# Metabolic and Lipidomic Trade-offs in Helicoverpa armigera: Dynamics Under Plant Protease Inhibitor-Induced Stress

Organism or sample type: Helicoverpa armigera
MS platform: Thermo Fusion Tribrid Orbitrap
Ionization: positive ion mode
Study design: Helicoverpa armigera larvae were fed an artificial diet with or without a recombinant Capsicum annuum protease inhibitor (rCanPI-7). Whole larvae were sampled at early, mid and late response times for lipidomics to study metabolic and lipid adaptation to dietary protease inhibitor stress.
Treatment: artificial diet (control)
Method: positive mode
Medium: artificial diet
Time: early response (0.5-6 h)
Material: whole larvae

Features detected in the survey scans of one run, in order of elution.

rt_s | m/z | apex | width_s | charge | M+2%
911 | 219.7004 | 1.6e5 | 15 | - | -
913 | 976.8890 | 6.9e5 | 12 | 1 | -
913 | 1014.8820 | 3.2e5 | 17 | - | -
913 | 876.6925 | 2.5e5 | 12 | - | -
915 | 884.8045 | 3.1e5 | 7 | - | -
917 | 895.7745 | 5.7e5 | 10 | - | -
917 | 933.7887 | 5.1e5 | 17 | 1 | -
917 | 869.7582 | 3.7e5 | 7 | 1 | -
917 | 894.8296 | 3.1e5 | 10 | - | -
917 | 949.7438 | 2.9e5 | 26 | - | -
917 | 923.7466 | 2.5e5 | 9 | - | -
917 | 975.7597 | 2.5e5 | 23 | - | -
917 | 1177.0095 | 2.2e5 | 12 | - | -
918 | 844.6807 | 3.5e5 | 56 | - | -
918 | 921.7896 | 3.1e5 | 14 | - | -
922 | 990.9054 | 1.6e5 | 16 | 1 | -
923 | 904.7790 | 9.5e5 | 12 | - | -
923 | 904.8804 | 5.2e5 | 14 | - | -
923 | 968.8627 | 4.5e5 | 16 | 1 | -
923 | 605.5508 | 2.9e5 | 16 | 1 | -
923 | 226.2064 | 2.8e5 | 12 | 2 | -
923 | 219.7025 | 2.6e5 | 16 | - | -
923 | 904.7488 | 2.3e5 | 9 | - | -
923 | 858.7599 | 2.2e5 | 21 | - | -
923 | 931.7974 | 2.0e5 | 11 | - | -
923 | 226.4572 | 1.8e5 | 12 | - | -
923 | 1042.9130 | 1.4e5 | 16 | - | -
923 | 886.5952 | 1.3e5 | 12 | - | -
923 | 570.4578 | 1.3e5 | 19 | - | -
923 | 313.2736 | 1.3e5 | 16 | - | -
925 | 909.8474 | 2.5e5 | 12 | - | -
925 | 951.7577 | 2.1e5 | 12 | 1 | -
925 | 896.8151 | 2.0e5 | 10 | - | -
925 | 226.2101 | 1.9e5 | 14 | - | -
925 | 219.7060 | 1.9e5 | 12 | - | -
925 | 226.4607 | 1.2e5 | 14 | - | -
925 | 232.7138 | 9.9e4 | 11 | - | -
925 | 1040.9034 | 9.8e4 | 16 | - | -
927 | 904.9004 | 3.0e5 | 9 | - | -
927 | 1126.9952 | 9.6e4 | 14 | - | -
927 | 219.9567 | 7.7e4 | 20 | - | -
929 | 936.8071 | 9.1e5 | 20 | - | -
929 | 1004.9210 | 5.3e5 | 14 | 1 | -
929 | 886.8237 | 4.7e5 | 21 | 1 | -
929 | 977.7763 | 2.9e5 | 18 | 1 | -
929 | 1153.0110 | 2.3e5 | 12 | 1 | -
929 | 1088.0045 | 1.7e5 | 11 | - | -
929 | 1179.0277 | 1.6e5 | 14 | 1 | -
929 | 1003.7915 | 1.5e5 | 7 | - | -
929 | 1061.9893 | 1.4e5 | 9 | - | -
929 | 1128.0001 | 1.1e5 | 12 | - | -
929 | 1060.9849 | 1.1e5 | 18 | - | -
929 | 967.7472 | 9.7e4 | 20 | - | -
930 | 978.9072 | 2.4e5 | 20 | 1 | -
932 | 867.8220 | 6.2e5 | 12 | 1 | -
932 | 482.4055 | 1.0e5 | 141 | 1 | -
932 | 816.6487 | 6.8e4 | 48 | - | -
934 | 923.8052 | 7.3e5 | 14 | 1 | -
934 | 961.8207 | 6.5e5 | 20 | 1 | -
934 | 912.8382 | 2.0e5 | 14 | 1 | -
934 | 925.7634 | 1.9e5 | 31 | 1 | -
934 | 997.8948 | 1.5e5 | 13 | 1 | -
934 | 922.7919 | 1.2e5 | 12 | - | -
934 | 860.8066 | 1.2e5 | 9 | - | -
934 | 847.7597 | 8.0e4 | 16 | - | -
934 | 429.3729 | 7.0e4 | 18 | - | -
934 | 859.7628 | 5.3e4 | 18 | - | -
936 | 897.7909 | 3.4e5 | 11 | - | -
936 | 975.8354 | 3.3e5 | 14 | - | -
936 | 949.8199 | 2.6e5 | 13 | 1 | -
936 | 899.7501 | 1.5e5 | 16 | - | -
936 | 856.8146 | 9.1e4 | 14 | 1 | -
936 | 1067.9376 | 8.5e4 | 16 | - | -
936 | 828.6850 | 4.9e4 | 20 | - | -
938 | 888.8386 | 5.6e5 | 18 | 1 | -
938 | 842.6639 | 1.0e5 | 40 | - | -
938 | 424.3635 | 7.1e4 | 128 | - | -
938 | 682.4877 | 6.2e4 | 126 | - | -
938 | 502.3165 | 5.6e4 | 20 | - | -
938 | 311.2581 | 5.0e4 | 28 | - | -
938 | 1102.9955 | 4.5e4 | 11 | - | -
939 | 915.8580 | 2.2e5 | 20 | - | -
939 | 862.8234 | 1.9e5 | 16 | 1 | -
939 | 1129.0114 | 1.5e5 | 14 | 1 | -
939 | 836.8071 | 1.0e5 | 20 | - | -
939 | 1044.9277 | 8.2e4 | 15 | - | -
939 | 512.4161 | 8.0e4 | 21 | - | -
939 | 1101.0154 | 6.5e4 | 11 | - | -
941 | 882.8407 | 7.6e5 | 11 | 1 | -
941 | 1155.0268 | 2.0e5 | 18 | 1 | -
941 | 1181.0420 | 1.9e5 | 18 | 1 | -
941 | 996.8964 | 1.8e5 | 9 | - | -
941 | 1005.8062 | 1.6e5 | 11 | - | -
941 | 233.2143 | 1.2e5 | 13 | - | -
941 | 937.8774 | 1.1e5 | 11 | - | -
941 | 1089.0137 | 1.0e5 | 24 | 1 | -
941 | 1160.9871 | 8.6e4 | 19 | - | -
941 | 226.7105 | 7.9e4 | 18 | - | -
941 | 233.2180 | 7.7e4 | 15 | - | -
941 | 233.4651 | 7.5e4 | 13 | - | -
